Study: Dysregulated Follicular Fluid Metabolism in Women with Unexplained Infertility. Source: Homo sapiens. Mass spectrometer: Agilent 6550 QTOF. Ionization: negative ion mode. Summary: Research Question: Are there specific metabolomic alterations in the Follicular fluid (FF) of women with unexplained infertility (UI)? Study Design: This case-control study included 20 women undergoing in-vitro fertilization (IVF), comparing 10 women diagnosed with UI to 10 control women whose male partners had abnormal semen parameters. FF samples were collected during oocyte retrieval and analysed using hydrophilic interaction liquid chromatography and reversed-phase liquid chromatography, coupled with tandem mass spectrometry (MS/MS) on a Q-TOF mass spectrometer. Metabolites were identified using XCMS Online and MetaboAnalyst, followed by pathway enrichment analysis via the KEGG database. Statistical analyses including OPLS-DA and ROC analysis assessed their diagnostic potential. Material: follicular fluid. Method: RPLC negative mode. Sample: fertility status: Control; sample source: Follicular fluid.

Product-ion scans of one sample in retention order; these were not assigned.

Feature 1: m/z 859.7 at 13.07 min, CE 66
123.0/30
153.0/31
168.0/1000
169.0/43
170.0/14
224.0/11
241.0/27
279.2/13
279.2/17
281.2/11
283.3/39
284.2/11
291.9/11
449.3/12
489.3/12
799.6/17
800.7/18

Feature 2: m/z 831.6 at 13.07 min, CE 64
123.0/11
168.0/1000
169.0/15
169.0/14
255.2/17
255.2/15
279.2/29
280.2/14
281.2/30
284.3/12
429.0/16
449.3/12
771.6/30
772.6/11
785.6/10
785.6/10

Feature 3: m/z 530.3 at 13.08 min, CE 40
139.0/13
153.0/16
153.0/16
154.0/15
155.0/13
168.0/27
224.0/28
224.1/88
242.1/22
255.0/13
255.2/1000
256.2/190
287.0/13
303.0/16
305.0/20
315.0/13
324.9/12
325.0/14
329.0/12
399.0/16
413.0/14
433.0/14

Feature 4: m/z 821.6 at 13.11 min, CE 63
168.0/1000
169.0/12
169.0/52
279.2/12
279.2/56
280.2/25
281.2/25
283.2/11
283.3/24
449.3/12
771.6/26

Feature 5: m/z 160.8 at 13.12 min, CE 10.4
118.0/346
143.0/346
143.8/138
160.8/1000

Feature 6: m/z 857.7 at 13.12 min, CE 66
123.0/13
168.0/1000
169.0/44
799.7/22

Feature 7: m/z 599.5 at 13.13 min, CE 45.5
103.0/1000
125.1/666
153.0/782
154.0/542
187.0/673
221.0/550
221.1/802
229.0/688
241.0/525
265.0/894
267.0/586
281.0/594
315.0/590
365.0/951
368.0/517
378.0/563
403.0/523
419.0/681
434.0/553
482.9/761
483.0/515
531.0/525

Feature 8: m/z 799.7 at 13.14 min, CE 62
109.0/17
133.0/20
153.0/22
168.0/1000
169.0/17
169.0/41
171.0/18
189.0/21
203.0/18
205.0/24
224.1/31
243.0/20
255.2/335
256.2/45
267.0/22
279.2/570
280.2/68
303.2/33
339.0/20
370.0/18
392.1/18
487.0/21

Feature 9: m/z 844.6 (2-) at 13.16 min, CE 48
168.0/1000
169.0/12
259.2/15
283.3/69
284.3/24
303.2/103
304.2/24
305.2/68
306.2/13
785.6/102
786.6/55
787.6/13
795.6/43
796.6/19
797.6/522
798.6/27

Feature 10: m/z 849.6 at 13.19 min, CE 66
168.0/1000
169.0/42
449.3/10
799.7/12
800.7/13

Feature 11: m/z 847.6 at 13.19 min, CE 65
168.0/1000
169.0/53
170.0/14
449.3/14
799.7/17

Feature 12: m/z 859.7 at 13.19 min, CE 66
103.0/13
123.0/19
153.0/11
168.0/1000
169.0/57
175.0/17
241.0/21
255.2/12
279.2/24
283.3/34
329.0/11
384.0/10
799.6/14
799.7/20
800.7/18
801.7/17

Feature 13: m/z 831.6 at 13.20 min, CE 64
168.0/1000
169.0/44
170.0/16
241.0/16
255.2/20
279.2/43
281.2/22
283.2/23
305.2/12
359.0/11
771.6/12
785.6/11

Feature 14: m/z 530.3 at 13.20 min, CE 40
143.0/16
153.0/19
153.0/22
168.0/46
210.2/13
224.1/88
225.1/13
229.0/17
242.1/18
243.1/16
255.2/1000
256.2/160
291.0/20
302.9/13
303.0/27
341.0/14
359.0/15
389.0/13
391.0/19
413.0/15
451.0/14
482.3/15

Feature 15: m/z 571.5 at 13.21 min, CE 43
131.0/697
191.0/769
217.0/725
220.1/607
233.1/649
255.2/705
277.0/594
281.2/677
293.0/833
297.3/635
314.9/1000
319.0/620
325.0/634
341.1/679
348.9/883
355.0/578
364.9/616
377.0/652
382.0/726
405.0/962
429.0/616
485.0/611

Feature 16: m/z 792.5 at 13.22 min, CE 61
153.0/16
159.0/20
168.0/345
169.0/28
224.1/75
255.2/563
256.2/25
256.2/106
257.2/14
259.0/16
259.2/13
279.2/1000
280.2/172
281.2/308
282.2/21
282.2/57
285.8/22
389.0/13
394.0/12
413.0/13
455.0/14
487.0/12

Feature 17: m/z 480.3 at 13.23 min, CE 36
153.0/34
153.0/90
193.0/27
221.0/38
224.1/78
255.0/27
255.0/30
255.2/1000
256.2/153
265.0/28
283.3/28
291.0/28
295.0/34
297.0/36
312.9/30
315.1/31
319.0/34
377.0/26
403.0/26
424.9/26
440.9/29
441.0/41

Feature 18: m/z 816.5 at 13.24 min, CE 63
163.1/48
168.0/1000
183.0/35
224.1/107
225.1/34
255.2/945
256.2/162
259.2/63
279.2/940
280.2/146
281.2/109
281.2/368
283.2/52
283.3/230
285.2/40
303.2/385
304.2/66
305.2/407
306.2/36
306.2/74
307.3/45
769.6/71

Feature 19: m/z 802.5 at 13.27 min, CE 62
122.0/30
128.0/28
153.0/28
168.0/385
169.0/51
208.1/29
224.1/81
255.2/729
256.2/173
279.2/1000
280.0/34
280.2/226
281.2/407
281.3/33
282.2/59
303.2/67
323.0/36
323.0/34
366.0/35
367.0/31
499.0/38
539.0/27

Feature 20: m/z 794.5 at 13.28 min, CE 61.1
153.0/87
168.0/819
169.0/49
170.0/32
224.0/100
224.1/163
242.9/35
255.2/792
256.2/227
257.2/39
267.0/37
279.2/759
280.2/312
281.2/1000
282.2/162
283.3/177
305.2/33
424.3/78
427.0/54
489.0/36
514.9/34
522.0/38

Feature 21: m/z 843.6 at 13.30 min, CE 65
123.0/12
168.0/1000
169.0/30
224.1/21
255.2/20
279.2/13
281.2/20
283.3/108
284.3/20
303.2/57
304.2/11
305.2/51
306.2/12
797.6/20

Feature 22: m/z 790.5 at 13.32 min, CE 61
153.0/14
168.0/171
205.3/11
224.1/33
253.2/13
255.2/492
256.2/67
279.2/1000
280.2/143
281.2/114
291.0/12
303.2/12

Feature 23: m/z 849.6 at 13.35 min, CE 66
168.0/1000
169.0/40
170.0/17
281.2/13
283.3/13
799.7/23

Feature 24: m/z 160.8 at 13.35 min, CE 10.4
103.0/102
119.0/116
141.0/145
158.5/28
160.8/474
160.8/1000
161.1/28

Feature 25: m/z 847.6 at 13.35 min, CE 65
168.0/1000
169.0/37
305.2/10
799.7/29

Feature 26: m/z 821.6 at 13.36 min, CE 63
105.0/14
168.0/1000
169.0/47
170.0/16
220.6/14
224.1/16
279.2/79
280.2/11
280.2/54
281.2/62
282.2/13
283.3/55
284.2/10
284.3/29
305.2/13
323.6/15
771.6/28
772.6/27

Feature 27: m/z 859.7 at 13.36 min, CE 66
103.0/27
140.0/12
143.0/12
153.0/11
168.0/1000
169.0/66
170.0/24
171.0/17
193.1/12
223.0/18
241.0/10
241.0/15
279.2/26
280.2/14
283.2/17
283.3/35
341.0/11
449.3/12
456.0/11
490.9/12
799.7/17
800.7/15

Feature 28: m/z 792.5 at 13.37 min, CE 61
121.4/18
129.0/15
153.0/29
168.0/256
224.1/25
229.0/13
255.2/550
256.2/118
257.2/16
279.2/1000
280.2/21
280.2/184
281.2/342
282.2/50
283.3/31
303.2/14
361.0/16
403.0/13
414.9/13
416.0/13
417.0/23
494.2/15

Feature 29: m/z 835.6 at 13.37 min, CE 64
124.9/11
137.3/15
168.0/1000
169.0/15
169.0/83
205.2/11
241.0/11
253.2/11
255.2/18
281.2/12
301.0/11
440.0/12
494.9/17
517.0/12
547.0/12
696.6/11
785.6/11
785.6/23
786.6/11
786.6/11

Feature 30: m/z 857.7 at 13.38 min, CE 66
103.0/10
123.0/17
168.0/1000
169.0/38
170.0/11
255.2/11
279.2/16
279.2/19
281.2/11
306.2/10
799.7/20
800.7/11

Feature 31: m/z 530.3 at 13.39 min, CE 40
153.0/21
168.0/20
219.0/13
224.1/108
225.1/30
242.0/16
242.1/20
255.2/1000
256.2/180
257.2/24
267.0/16
304.9/14
305.2/15
323.0/15
323.0/12
327.0/14
354.0/12
367.0/12
401.0/13
433.0/13
451.0/12
453.0/22

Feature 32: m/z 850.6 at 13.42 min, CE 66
159.1/13
168.0/1000
169.0/25
169.0/72
170.0/23
255.2/13
303.2/17
800.7/24

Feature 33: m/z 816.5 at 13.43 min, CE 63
153.0/32
168.0/589
169.0/33
224.1/123
255.2/1000
256.2/137
259.2/53
279.2/913
280.2/114
281.2/150
282.2/50
283.2/50
283.3/169
303.2/57
303.2/308
304.2/121
305.2/410
306.2/74
340.9/35
415.0/32
553.0/34
636.9/30

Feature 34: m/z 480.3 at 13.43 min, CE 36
168.0/32
168.0/37
205.0/24
205.0/26
224.1/84
225.1/24
242.1/26
243.0/24
255.0/26
255.0/26
255.2/1000
256.2/31
256.2/131
267.0/29
279.0/24
279.0/30
283.3/49
287.0/28
297.0/46
329.0/40
344.0/26
352.0/24

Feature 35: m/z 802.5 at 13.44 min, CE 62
153.0/29
166.1/46
168.0/327
169.0/35
201.0/39
206.0/39
208.2/31
224.1/89
242.2/32
249.1/59
255.2/417
256.2/44
256.2/114
279.2/1000
280.2/249
281.2/419
282.2/49
303.2/33
380.0/34
451.0/39
464.9/27
673.9/29

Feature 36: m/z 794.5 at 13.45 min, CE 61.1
168.0/709
179.0/40
193.7/42
211.6/36
224.1/41
231.0/35
249.0/35
255.2/883
256.2/135
257.2/33
279.2/67
279.2/744
279.3/36
280.2/286
281.2/1000
282.2/268
283.2/35
283.3/74
303.2/45
329.0/34
365.0/30
401.0/31

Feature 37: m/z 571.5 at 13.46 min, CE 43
155.0/658
193.0/649
217.0/788
242.0/677
250.0/830
252.0/658
276.9/597
279.0/688
291.0/651
291.1/583
343.0/710
375.0/804
387.0/793
387.0/657
391.0/700
395.9/726
425.0/587
427.0/762
428.9/663
486.0/652
493.0/744
531.9/1000

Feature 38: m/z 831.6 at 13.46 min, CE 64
102.9/11
109.0/12
153.0/15
162.8/12
168.0/1000
169.0/27
185.0/16
241.0/11
255.2/14
255.2/19
279.2/22
279.2/62
280.2/38
281.2/80
282.2/23
283.3/59
284.3/46
355.0/12
370.0/18
574.9/12
771.6/16
785.6/18

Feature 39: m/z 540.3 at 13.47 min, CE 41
143.0/52
168.0/93
209.0/36
224.1/77
229.0/36
247.0/39
255.2/1000
256.2/263
281.0/37
289.0/44
291.0/37
291.0/37
317.0/36
321.0/38
323.0/36
375.0/36
377.0/35
381.0/40
415.0/50
433.1/38
440.9/35
463.0/35

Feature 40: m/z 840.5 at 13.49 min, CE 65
145.0/47
147.1/56
153.0/47
168.0/784
177.1/63
224.1/213
229.0/60
229.2/48
255.2/1000
256.2/157
279.2/137
279.2/200
280.2/53
281.2/364
282.2/54
283.3/428
303.2/76
303.2/529
304.2/70
305.2/114
537.0/49
538.0/49

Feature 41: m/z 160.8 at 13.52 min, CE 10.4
119.0/76
141.0/83
143.0/46
143.9/33
160.8/113
160.8/1000
160.9/12

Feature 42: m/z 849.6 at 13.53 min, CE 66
168.0/1000
169.0/60
255.2/13
279.2/11
441.0/11
799.7/16

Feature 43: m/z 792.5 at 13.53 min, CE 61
131.0/13
153.0/13
168.0/125
169.0/23
169.0/17
196.0/11
224.1/49
253.2/13
255.2/534
256.2/64
279.2/1000
280.2/20
280.2/197
281.2/320
282.2/16
282.2/43
283.3/28
329.2/10
342.0/11
387.0/10
388.0/14
687.5/14

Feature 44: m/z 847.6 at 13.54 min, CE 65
168.0/1000
169.0/25
255.2/10
305.2/12
307.3/10
799.7/20
800.7/10

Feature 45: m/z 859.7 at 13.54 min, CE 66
103.0/27
151.0/14
163.0/14
168.0/1000
169.0/30
170.0/23
185.0/13
213.9/15
223.0/13
224.1/16
237.0/14
241.0/35
253.9/16
279.2/63
280.2/21
281.2/22
283.3/71
329.0/13
399.0/15
613.9/13
799.6/17
799.7/24

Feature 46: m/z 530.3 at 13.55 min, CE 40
115.0/20
153.0/31
158.1/15
159.0/14
162.8/13
168.0/31
169.0/13
170.0/21
224.0/22
224.1/125
225.0/16
242.1/15
255.2/1000
256.2/152
257.2/16
267.0/20
289.0/13
303.0/24
327.0/28
341.0/15
385.0/19
451.0/16

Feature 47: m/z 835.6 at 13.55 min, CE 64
168.0/1000
169.0/15
169.0/48
170.0/13
181.0/19
207.0/12
213.1/14
241.0/24
255.2/23
256.2/12
281.2/36
281.2/34
316.0/14
353.3/11
354.0/15
391.3/12
447.0/13
450.3/12
485.0/12
502.9/17
785.6/30
786.6/12

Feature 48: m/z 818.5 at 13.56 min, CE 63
168.0/1000
169.0/13
169.0/18
224.1/51
243.0/15
255.2/258
256.2/75
257.2/21
279.2/868
280.2/164
281.2/184
282.2/69
283.3/296
284.2/24
284.3/34
293.0/11
303.2/39
304.2/18
305.2/203
306.2/50
307.3/41
771.6/22

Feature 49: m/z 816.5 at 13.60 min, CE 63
168.0/485
224.1/102
242.1/26
255.2/722
256.2/32
256.2/194
259.2/73
279.2/135
279.2/1000
280.2/113
281.2/266
282.2/23
283.3/105
303.2/62
303.2/373
304.2/107
305.2/334
306.2/30
306.2/50
414.9/25
557.0/25
601.9/24

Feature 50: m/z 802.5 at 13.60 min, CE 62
125.1/22
168.0/171
169.0/32
218.0/21
219.0/24
224.1/56
239.2/26
241.0/23
255.2/558
256.2/95
279.2/1000
280.2/207
281.2/434
282.2/79
303.2/33
303.2/46
305.2/23
305.2/33
407.0/20
453.0/20
503.0/21
759.9/30

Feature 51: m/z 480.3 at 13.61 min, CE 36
153.0/52
153.0/47
168.0/51
169.0/30
170.9/32
171.0/30
224.1/78
234.0/37
255.0/41
255.2/1000
256.2/39
256.2/102
259.0/31
269.0/29
279.0/57
291.0/31
317.0/32
355.0/35
367.0/33
381.0/39
403.0/39
443.0/42

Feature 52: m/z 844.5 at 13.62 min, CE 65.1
153.0/11
168.0/1000
169.0/34
224.1/23
255.2/10
255.2/22
256.2/15
259.2/17
279.2/11
279.2/18
281.2/29
282.2/11
283.3/250
284.3/40
303.2/121
304.2/22
305.2/34
305.2/152
306.2/15
307.3/10
331.3/15
797.6/20

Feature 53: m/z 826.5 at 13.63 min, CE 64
108.1/52
127.0/57
153.0/64
155.0/56
168.0/505
169.0/70
224.1/226
255.2/1000
256.2/218
259.2/55
279.2/917
280.2/98
280.2/132
281.2/50
281.2/195
283.3/135
303.2/474
304.2/126
305.2/517
306.2/59
331.3/69
427.0/52

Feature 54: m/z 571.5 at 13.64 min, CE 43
137.0/1000
151.0/689
167.0/913
212.9/610
223.0/703
243.0/640
249.0/797
249.0/864
258.0/618
269.0/658
271.0/816
291.0/873
319.0/718
327.0/653
329.0/612
339.0/690
355.0/676
386.0/613
407.0/620
408.0/672
409.0/755
446.0/671

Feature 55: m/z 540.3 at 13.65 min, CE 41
117.0/28
131.0/29
168.0/30
169.0/27
215.0/30
217.0/30
224.1/137
242.1/27
243.0/28
249.0/24
255.2/1000
256.2/220
257.2/25
273.0/30
277.0/24
281.0/28
286.0/23
290.0/27
315.0/26
322.0/25
393.0/23
492.3/27

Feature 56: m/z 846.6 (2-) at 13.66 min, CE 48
168.0/1000
169.0/23
224.1/15
255.2/10
279.2/22
281.2/12
283.3/116
284.3/32
303.2/61
304.2/25
305.2/163
306.2/40
307.3/14
786.6/12
796.6/14
797.6/230
798.6/117
799.7/357
800.7/15

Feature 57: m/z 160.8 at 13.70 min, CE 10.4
118.0/153
143.0/84
143.8/21
160.8/1000

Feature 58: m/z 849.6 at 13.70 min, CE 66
168.0/1000
169.0/56
255.2/22
255.2/27
279.2/11

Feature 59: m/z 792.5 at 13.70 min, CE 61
153.0/53
168.0/257
169.0/16
224.1/45
225.1/16
255.2/630
256.2/103
276.0/11
279.2/1000
280.2/252
281.2/337
282.2/33
282.2/102
283.3/15
303.2/13
329.0/11
347.0/12
353.0/11
403.0/12
455.0/20
501.0/11
526.9/12

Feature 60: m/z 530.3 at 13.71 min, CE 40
105.0/14
153.0/14
153.0/24
168.0/50
187.0/15
224.0/41
224.1/104
225.1/15
242.1/16
255.2/1000
256.2/225
257.2/21
267.0/17
277.0/17
285.0/16
291.0/19
329.0/14
335.0/16
369.0/19
374.0/15
423.9/13
439.3/14

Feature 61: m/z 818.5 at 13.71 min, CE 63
140.0/15
153.0/32
168.0/768
169.0/39
224.1/49
255.2/226
256.2/64
279.2/1000
280.2/179
281.2/215
282.2/59
283.3/339
284.3/60
303.2/67
304.2/36
305.2/301
306.2/46
307.2/28
308.2/16
398.0/17
407.9/15
771.6/32

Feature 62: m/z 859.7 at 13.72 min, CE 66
103.0/29
105.0/16
140.7/16
152.0/17
153.0/30
154.0/22
154.9/15
168.0/1000
169.0/42
170.0/30
181.0/16
241.0/43
255.2/44
259.0/23
279.2/84
281.2/54
283.3/100
341.0/19
449.3/18
484.0/16
500.9/16
800.7/26

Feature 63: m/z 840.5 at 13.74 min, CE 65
153.0/77
168.0/721
221.0/81
224.1/270
253.0/54
255.2/1000
256.2/228
279.2/280
280.2/53
280.2/81
281.2/417
282.2/98
283.3/357
285.2/80
303.2/122
303.2/646
304.2/58
305.2/80
329.2/59
329.2/157
441.0/52
477.0/57
